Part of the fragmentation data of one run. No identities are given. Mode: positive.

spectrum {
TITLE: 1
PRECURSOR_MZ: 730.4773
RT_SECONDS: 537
140.069,0.022 158.960,0.022 200.950,0.062 226.947,0.027 252.874,0.024
307.262,0.023 320.860,0.023 326.896,0.026 664.436,0.036 673.926,0.021
697.433,0.023 698.441,0.024 709.746,0.023 710.435,0.070 710.763,0.030
727.452,0.032 728.492,0.071 730.474,1.000
}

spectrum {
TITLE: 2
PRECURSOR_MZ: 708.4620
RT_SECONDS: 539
158.962,0.019 200.951,0.046 216.919,0.030 226.949,0.033 307.262,0.021
336.926,0.019 368.878,0.019 666.073,0.018 686.096,0.018 705.431,0.026
705.940,0.018 706.435,0.028 706.957,0.016 708.461,1.000
}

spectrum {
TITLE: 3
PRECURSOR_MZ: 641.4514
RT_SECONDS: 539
184.887,0.067 200.948,0.182 226.947,0.084 242.844,0.089 283.259,0.203
310.833,0.087 311.291,0.179 576.384,0.151 577.399,0.071 637.893,0.073
638.135,0.073 638.407,0.101 638.588,0.105 639.395,0.186 639.597,0.112
639.902,0.115 641.449,1.000
}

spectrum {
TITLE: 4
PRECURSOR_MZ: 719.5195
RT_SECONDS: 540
158.961,0.020 174.952,0.024 200.951,0.026 226.946,0.022 242.847,0.019
242.934,0.017 310.927,0.019 378.910,0.022 686.447,0.091 686.954,0.075
687.453,0.024 687.956,0.017 695.429,0.031 695.758,0.022 696.092,0.024
716.448,0.040 717.493,0.028 719.520,1.000
}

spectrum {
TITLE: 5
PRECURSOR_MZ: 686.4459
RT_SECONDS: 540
200.947,0.049 216.921,0.046 226.948,0.069 666.077,0.029 666.412,0.036
683.432,0.030 683.937,0.048 684.427,0.060 684.941,0.038 686.449,1.000
}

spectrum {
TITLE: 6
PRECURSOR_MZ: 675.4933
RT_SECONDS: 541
64.976,0.008 158.961,0.011 200.950,0.098 216.920,0.012 226.949,0.025
336.924,0.021 337.926,0.006 404.902,0.005 651.402,0.011 672.427,0.007
672.913,0.014 673.460,0.007 675.493,1.000
}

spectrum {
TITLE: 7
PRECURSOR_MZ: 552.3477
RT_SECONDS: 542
80.945,0.052 90.978,0.033 158.964,0.045 242.841,0.047 550.621,0.368
552.350,1.000
}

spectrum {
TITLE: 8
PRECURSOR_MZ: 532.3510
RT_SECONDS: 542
90.976,0.082 190.922,0.095 200.949,0.259 226.950,0.105 256.262,0.070
284.817,0.050 530.336,1.000 530.840,0.490 532.351,0.903
}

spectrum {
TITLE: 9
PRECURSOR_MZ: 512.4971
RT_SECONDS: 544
88.075,0.043 102.091,0.046 128.950,0.038 140.066,0.023 184.887,0.045
228.227,0.055 229.230,0.027 252.875,0.026 256.260,1.000 257.263,0.181
274.271,0.045 283.259,0.876 284.264,0.181 311.293,0.054 312.298,0.022
510.338,0.146 510.841,0.114 512.497,0.804
}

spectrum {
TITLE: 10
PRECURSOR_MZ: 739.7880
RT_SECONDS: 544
185.154,0.027 200.949,0.173 226.948,0.113 307.258,0.039 336.922,0.043
453.305,0.030 497.329,0.030 541.363,0.035 640.037,0.036 640.366,0.042
640.710,0.044 695.428,0.154 695.762,0.150 696.092,0.082 724.784,0.033
737.493,0.030 737.890,0.028 739.785,1.000
}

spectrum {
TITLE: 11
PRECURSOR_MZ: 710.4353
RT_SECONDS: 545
200.949,0.071 216.919,0.026 321.241,0.020 368.879,0.019 453.320,0.019
497.343,0.025 541.368,0.023 610.684,0.075 611.026,0.075 611.352,0.024
666.732,0.032 676.935,0.022 695.752,0.024 706.940,0.043 707.447,0.117
707.951,0.103 708.459,0.175 710.436,1.000
}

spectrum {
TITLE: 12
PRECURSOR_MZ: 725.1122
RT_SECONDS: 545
158.963,0.046 200.951,0.076 226.949,0.085 252.869,0.037 320.861,0.043
388.842,0.030 497.343,0.050 581.669,0.036 625.371,0.032 680.759,0.058
681.081,0.130 681.424,0.063 681.758,0.033 685.428,0.037 722.449,0.038
722.945,0.042 723.460,0.036 725.112,1.000
}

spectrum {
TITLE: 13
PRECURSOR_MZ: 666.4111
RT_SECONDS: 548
128.952,0.029 158.961,0.031 190.920,0.050 200.948,0.263 226.948,0.077
264.924,0.038 311.290,0.088 326.892,0.046 336.920,0.031 453.312,0.048
497.340,0.050 567.008,0.052 632.402,0.051 662.921,0.061 663.419,0.382
663.927,0.136 664.432,0.441 666.411,1.000
}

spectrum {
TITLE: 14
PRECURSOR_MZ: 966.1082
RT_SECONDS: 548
89.058,0.013 90.976,0.013 158.961,0.024 200.950,0.025 226.949,0.056
352.905,0.019 488.886,0.025 556.869,0.022 624.861,0.017 816.480,0.041
816.989,0.031 899.565,0.043 900.077,0.036 900.575,0.026 901.092,0.017
963.620,0.013 964.597,0.013 966.109,1.000
}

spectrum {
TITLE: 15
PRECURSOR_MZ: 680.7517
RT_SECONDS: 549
158.962,0.130 200.949,0.250 216.920,0.145 226.951,0.140 261.123,0.046
342.864,0.048 453.311,0.050 497.340,0.129 498.339,0.053 585.387,0.054
610.403,0.040 636.719,0.047 656.410,0.060 677.415,0.052 680.750,1.000
}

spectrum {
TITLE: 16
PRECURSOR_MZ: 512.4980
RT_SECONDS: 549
128.950,0.029 184.886,0.110 228.227,0.078 229.234,0.040 256.260,1.000
257.263,0.196 274.271,0.090 283.259,0.716 284.262,0.154 285.263,0.037
311.290,0.062 312.291,0.028 509.373,0.033 512.497,0.896
}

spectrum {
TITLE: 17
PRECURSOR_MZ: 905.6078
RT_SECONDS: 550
200.948,0.010 216.921,0.006 226.947,0.037 362.923,0.006 430.902,0.006
877.555,0.023 878.073,0.012 878.558,0.006 901.563,0.013 902.070,0.010
905.605,1.000
}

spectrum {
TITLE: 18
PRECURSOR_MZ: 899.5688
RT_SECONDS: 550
90.974,0.013 158.959,0.023 199.166,0.018 200.948,0.013 216.920,0.027
226.947,0.057 227.197,0.029 307.256,0.025 352.910,0.014 420.896,0.014
488.879,0.012 556.873,0.013 750.441,0.056 750.952,0.034 751.448,0.016
862.556,0.012 863.057,0.012 899.570,1.000
}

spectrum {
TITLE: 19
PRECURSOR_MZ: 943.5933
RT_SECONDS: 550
90.976,0.016 158.961,0.043 200.951,0.030 226.948,0.092 307.259,0.031
336.925,0.048 472.893,0.024 546.825,0.020 794.971,0.040 795.485,0.017
856.041,0.030 877.555,0.133 878.057,0.111 878.564,0.075 879.064,0.023
879.569,0.016 906.567,0.021 943.594,1.000
}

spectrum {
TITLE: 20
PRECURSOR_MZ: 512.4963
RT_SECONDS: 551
184.884,0.065 228.228,0.123 230.247,0.037 256.261,1.000 257.261,0.205
258.265,0.038 262.864,0.038 274.270,0.138 283.260,0.944 284.266,0.169
311.292,0.082 312.295,0.041 512.499,0.820
}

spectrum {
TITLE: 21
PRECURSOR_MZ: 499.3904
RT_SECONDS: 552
90.976,0.050 158.962,0.131 184.885,0.035 226.875,0.012 226.948,0.055
252.874,0.017 294.928,0.013 499.390,1.000
}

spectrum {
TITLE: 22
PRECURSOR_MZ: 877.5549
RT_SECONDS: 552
158.963,0.060 200.948,0.060 216.922,0.028 226.948,0.086 307.260,0.024
336.929,0.027 404.907,0.033 472.890,0.020 728.432,0.070 728.937,0.037
729.436,0.024 811.516,0.027 812.013,0.025 840.530,0.036 841.044,0.049
841.545,0.021 875.547,0.018 877.557,1.000
}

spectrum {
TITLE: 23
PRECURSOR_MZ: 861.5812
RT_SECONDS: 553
158.964,0.023 200.948,0.018 216.920,0.018 226.950,0.047 320.861,0.016
328.888,0.008 352.889,0.008 388.843,0.012 420.884,0.010 456.846,0.009
524.815,0.009 833.528,0.026 834.030,0.017 858.053,0.017 858.555,0.009
859.531,0.012 861.580,1.000
}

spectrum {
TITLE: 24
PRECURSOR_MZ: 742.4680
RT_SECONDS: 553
158.961,0.054 200.950,0.331 216.919,0.041 226.946,0.143 227.201,0.032
336.924,0.110 404.910,0.068 707.453,0.034 708.459,0.063 709.460,0.032
718.775,0.225 719.111,0.224 719.442,0.152 719.776,0.050 720.114,0.037
739.450,0.032 740.463,0.039 742.467,1.000
}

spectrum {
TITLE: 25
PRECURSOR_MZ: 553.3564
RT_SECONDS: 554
80.947,0.045 90.975,0.059 158.962,0.142 184.889,0.072 216.919,0.113
226.949,0.085 339.316,0.037 550.619,0.403 551.342,0.033 551.625,0.180
553.357,1.000
}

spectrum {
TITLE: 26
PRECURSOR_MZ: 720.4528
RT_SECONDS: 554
158.962,0.029 174.949,0.029 200.950,0.042 226.947,0.021 227.197,0.024
242.941,0.044 252.874,0.022 310.925,0.055 312.822,0.013 320.857,0.026
378.913,0.037 683.928,0.017 686.450,0.023 700.094,0.021 700.438,0.016
717.930,0.017 718.775,0.214 720.453,1.000
}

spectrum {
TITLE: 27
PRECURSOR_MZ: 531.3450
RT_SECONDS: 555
158.963,0.081 190.920,0.029 200.951,0.188 226.949,0.044 529.401,0.040
531.344,1.000
}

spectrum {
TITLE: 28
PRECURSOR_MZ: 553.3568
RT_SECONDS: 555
90.975,0.133 158.963,0.209 184.883,0.185 200.951,0.139 216.920,0.278
226.945,0.286 298.341,0.112 550.618,1.000 551.625,0.718 553.354,0.455
}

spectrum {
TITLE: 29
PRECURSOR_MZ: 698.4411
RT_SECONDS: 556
90.975,0.013 158.962,0.031 200.949,0.024 226.948,0.067 227.200,0.022
228.203,0.009 307.267,0.009 362.920,0.009 430.915,0.010 661.405,0.010
661.908,0.012 664.444,0.014 664.936,0.008 674.749,0.028 675.088,0.017
675.416,0.016 695.418,0.014 698.440,1.000
}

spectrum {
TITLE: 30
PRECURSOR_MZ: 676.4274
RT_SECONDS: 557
158.961,0.006 200.949,0.069 226.948,0.008 227.197,0.028 228.203,0.008
336.922,0.017 656.073,0.008 656.734,0.005 674.750,0.063 676.427,1.000
}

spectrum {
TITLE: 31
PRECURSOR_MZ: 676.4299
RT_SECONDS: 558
158.965,0.008 200.950,0.111 216.920,0.009 226.948,0.018 227.199,0.026
228.203,0.007 336.923,0.022 639.393,0.008 639.894,0.006 640.401,0.005
642.422,0.010 642.916,0.006 656.074,0.006 656.399,0.007 674.750,0.059
676.429,1.000
}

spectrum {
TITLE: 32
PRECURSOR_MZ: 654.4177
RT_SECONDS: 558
227.198,0.030 620.422,0.007 654.416,1.000
}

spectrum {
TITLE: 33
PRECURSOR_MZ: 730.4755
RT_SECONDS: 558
128.950,0.272 158.961,0.374 200.950,0.967 218.918,0.216 226.948,0.920
252.873,0.494 264.924,0.362 320.861,0.753 388.846,0.358 456.834,0.301
664.442,0.228 704.101,0.512 704.439,1.000 704.760,0.533 705.092,0.243
705.440,0.213 727.443,0.316 728.476,0.245
}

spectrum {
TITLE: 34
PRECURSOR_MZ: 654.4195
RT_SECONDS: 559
227.199,0.026 654.419,1.000
}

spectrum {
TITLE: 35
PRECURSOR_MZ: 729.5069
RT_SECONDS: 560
226.952,0.010 252.874,0.007 320.862,0.010 632.410,0.006 704.100,0.009
704.442,0.007 704.773,0.005 727.468,0.011 727.968,0.008 729.507,1.000
}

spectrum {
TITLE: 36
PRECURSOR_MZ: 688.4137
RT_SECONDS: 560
90.977,0.029 158.962,0.077 200.953,0.036 216.923,0.120 218.919,0.031
226.951,0.178 352.899,0.047 645.396,0.031 645.740,0.032 654.419,1.000
654.920,0.685 655.423,0.323 655.931,0.094 684.940,0.038 685.431,0.082
685.481,0.038 685.937,0.076 686.455,0.528
}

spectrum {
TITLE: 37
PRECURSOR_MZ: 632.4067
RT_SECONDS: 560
158.963,0.006 226.952,0.010 227.200,0.019 612.049,0.005 612.390,0.005
632.406,1.000
}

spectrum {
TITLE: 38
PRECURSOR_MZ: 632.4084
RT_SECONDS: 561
158.964,0.005 226.950,0.011 227.201,0.020 612.054,0.008 612.386,0.007
632.408,1.000
}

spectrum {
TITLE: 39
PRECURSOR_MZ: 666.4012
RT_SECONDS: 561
158.963,0.021 200.951,0.095 226.951,0.044 311.289,0.024 612.056,0.020
632.408,1.000 632.911,0.747 633.412,0.290 633.918,0.088 634.418,0.025
663.432,0.060 664.437,0.063
}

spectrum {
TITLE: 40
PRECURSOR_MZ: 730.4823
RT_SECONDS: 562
90.976,0.027 158.965,0.023 200.952,0.038 216.920,0.018 226.953,0.030
252.875,0.038 320.861,0.045 388.850,0.027 456.837,0.028 610.411,0.019
632.408,0.066 632.908,0.019 698.455,0.066 698.952,0.064 699.450,0.022
727.466,0.057 728.462,0.068 730.479,1.000
}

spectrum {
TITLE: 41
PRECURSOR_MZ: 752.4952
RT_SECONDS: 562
90.976,0.071 158.964,0.118 174.951,0.032 200.956,0.034 216.923,0.119
218.917,0.067 226.951,0.156 339.323,0.040 352.910,0.052 412.848,0.036
420.888,0.038 632.413,0.031 685.473,0.109 749.133,0.032 749.496,0.136
749.998,0.124 750.502,0.112 752.490,1.000
}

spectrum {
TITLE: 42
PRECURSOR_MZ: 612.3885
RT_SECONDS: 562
610.395,1.000
}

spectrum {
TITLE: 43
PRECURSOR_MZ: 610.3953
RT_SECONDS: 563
200.952,0.016 227.200,0.021 610.395,1.000
}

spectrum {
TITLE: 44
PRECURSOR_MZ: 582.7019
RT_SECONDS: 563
158.961,0.053 174.952,0.044 184.889,0.110 227.199,0.487 242.847,0.044
252.875,0.099 310.837,0.093 320.860,0.084 321.870,0.047 497.342,0.098
541.373,0.180 542.387,0.076 582.703,1.000
}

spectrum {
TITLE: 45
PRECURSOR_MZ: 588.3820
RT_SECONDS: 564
227.200,0.017 588.382,1.000
}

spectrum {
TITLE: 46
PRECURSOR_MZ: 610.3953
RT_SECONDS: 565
64.977,0.013 184.887,0.011 200.951,0.282 201.957,0.009 216.923,0.014
226.949,0.009 227.199,0.034 336.923,0.035 568.018,0.011 610.395,1.000
}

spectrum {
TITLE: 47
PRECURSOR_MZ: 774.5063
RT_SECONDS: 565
158.964,0.018 200.952,0.042 226.952,0.077 232.912,0.010 307.264,0.011
310.925,0.006 362.922,0.012 378.910,0.006 588.381,0.012 588.886,0.009
589.386,0.009 625.383,0.161 625.883,0.106 626.384,0.041 626.886,0.024
771.517,0.010 772.497,0.009 774.506,1.000
}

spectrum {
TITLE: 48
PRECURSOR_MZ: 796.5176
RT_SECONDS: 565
90.976,0.017 158.963,0.024 200.953,0.050 226.952,0.068 320.862,0.058
388.848,0.032 453.314,0.031 456.839,0.023 497.348,0.018 588.387,0.020
588.880,0.018 647.394,0.048 647.892,0.017 648.404,0.018 730.477,0.031
793.161,0.028 793.512,0.018 796.519,1.000
}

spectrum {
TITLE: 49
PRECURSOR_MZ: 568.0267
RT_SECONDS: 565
566.369,1.000
}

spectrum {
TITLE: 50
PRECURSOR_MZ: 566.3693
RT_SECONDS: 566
226.951,0.005 227.199,0.009 566.369,1.000
}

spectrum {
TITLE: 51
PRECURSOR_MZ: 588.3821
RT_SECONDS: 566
158.964,0.008 184.887,0.005 190.922,0.007 200.950,0.015 216.921,0.008
227.201,0.008 252.877,0.013 388.842,0.006 588.382,1.000
}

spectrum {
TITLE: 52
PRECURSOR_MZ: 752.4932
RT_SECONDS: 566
158.965,0.030 216.921,0.047 218.915,0.015 226.952,0.044 310.928,0.009
321.239,0.011 342.867,0.013 352.894,0.019 566.365,0.015 566.867,0.017
603.370,0.171 603.869,0.119 604.377,0.039 604.875,0.013 686.465,0.010
749.485,0.010 750.973,0.010 752.493,1.000
}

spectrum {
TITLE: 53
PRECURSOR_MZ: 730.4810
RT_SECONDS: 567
90.975,0.006 158.964,0.007 200.951,0.007 216.922,0.007 226.952,0.017
252.879,0.005 307.260,0.007 320.863,0.018 321.244,0.006 388.848,0.010
566.367,0.018 566.882,0.009 581.356,0.194 581.859,0.128 582.362,0.052
582.859,0.019 727.975,0.006 730.481,1.000
}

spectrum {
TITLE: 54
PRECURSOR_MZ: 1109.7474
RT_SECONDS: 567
158.963,0.007 200.951,0.006 226.950,0.018 227.199,0.016 1109.749,1.000
}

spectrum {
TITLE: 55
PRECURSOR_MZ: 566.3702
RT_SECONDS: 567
158.964,0.016 226.951,0.019 227.201,0.012 566.370,1.000
}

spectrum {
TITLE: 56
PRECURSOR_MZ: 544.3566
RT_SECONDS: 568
227.200,0.006 544.357,1.000
}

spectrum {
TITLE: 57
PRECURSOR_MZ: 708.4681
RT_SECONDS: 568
158.961,0.007 200.953,0.030 218.917,0.006 226.951,0.016 232.912,0.007
307.266,0.006 308.267,0.007 310.832,0.010 321.245,0.006 336.925,0.013
544.359,0.032 544.856,0.015 558.334,0.008 559.344,0.214 559.845,0.102
560.349,0.041 560.844,0.013 708.469,1.000
}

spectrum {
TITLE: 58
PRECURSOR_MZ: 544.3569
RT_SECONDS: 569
200.951,0.005 227.201,0.007 544.356,1.000
}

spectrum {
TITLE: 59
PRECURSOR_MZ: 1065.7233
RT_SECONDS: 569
226.951,0.011 1065.723,1.000
}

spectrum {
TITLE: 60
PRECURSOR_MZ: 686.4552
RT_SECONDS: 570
90.977,0.017 158.964,0.048 200.952,0.038 216.923,0.050 218.920,0.016
226.951,0.058 497.353,0.020 522.343,0.013 537.332,0.131 537.829,0.055
538.337,0.027 585.393,0.015 665.086,0.012 684.462,0.016 686.455,1.000
}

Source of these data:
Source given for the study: Marine Sediment
Acquired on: impact
Material: marine reef sediment
Method: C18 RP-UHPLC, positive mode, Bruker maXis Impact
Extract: 50% methanol
Title: SEED Sediment Samples Dec 2018
